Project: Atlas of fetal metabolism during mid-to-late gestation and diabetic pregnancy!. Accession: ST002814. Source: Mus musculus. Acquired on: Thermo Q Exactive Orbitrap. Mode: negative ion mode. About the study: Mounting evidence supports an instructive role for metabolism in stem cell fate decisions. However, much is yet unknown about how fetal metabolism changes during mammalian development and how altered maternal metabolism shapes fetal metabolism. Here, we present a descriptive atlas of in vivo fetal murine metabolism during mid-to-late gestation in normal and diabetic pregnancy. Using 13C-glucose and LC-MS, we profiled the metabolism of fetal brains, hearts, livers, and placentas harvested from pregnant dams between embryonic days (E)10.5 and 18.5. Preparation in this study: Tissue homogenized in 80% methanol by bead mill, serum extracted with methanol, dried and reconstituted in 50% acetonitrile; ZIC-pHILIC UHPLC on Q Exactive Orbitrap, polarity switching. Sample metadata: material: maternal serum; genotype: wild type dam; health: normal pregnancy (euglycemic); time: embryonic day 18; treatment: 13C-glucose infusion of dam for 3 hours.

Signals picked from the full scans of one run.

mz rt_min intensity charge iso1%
171.065 10.49 3.3e4 - -
184.893 10.49 3.2e4 - -
525.963 10.49 3.2e4 - -
217.907 10.49 3.0e4 - -
196.953 10.49 2.9e4 - -
367.008 10.49 2.6e4 - -
374.851 10.49 2.4e4 - -
315.874 10.49 2.3e4 - -
272.904 10.49 2.3e4 - -
652.736 10.49 2.0e4 - -
236.172 10.49 1.7e4 - -
630.763 10.49 1.6e4 - -
176.018 10.54 3.4e5 1 22
96.948 10.54 2.5e5 - -
96.970 10.54 1.2e5 - -
182.935 10.54 1.1e5 - -
132.028 10.54 8.4e4 - -
94.991 10.54 5.7e4 - -
412.851 10.54 3.2e4 - -
336.845 10.54 2.7e4 - -
87.034 10.54 2.2e4 - -
294.886 10.54 2.2e4 - -
488.952 10.54 2.0e4 - -
180.941 10.54 2.0e4 - -
180.065 10.54 1.9e4 - -
137.939 10.54 1.8e4 - -
156.101 10.54 1.8e4 - -
138.936 10.54 1.4e4 - -
99.007 10.54 1.1e4 - -
130.021 10.60 5.5e5 - -
85.028 10.60 2.9e5 - -
131.024 10.60 2.0e5 - -
182.954 10.60 9.4e4 - -
113.013 10.60 9.3e4 - -
162.956 10.60 5.9e4 - -
86.031 10.60 5.7e4 - -
173.069 10.60 4.3e4 - -
394.965 10.60 2.9e4 - -
258.991 10.60 2.2e4 - -
128.070 10.60 1.8e4 - -
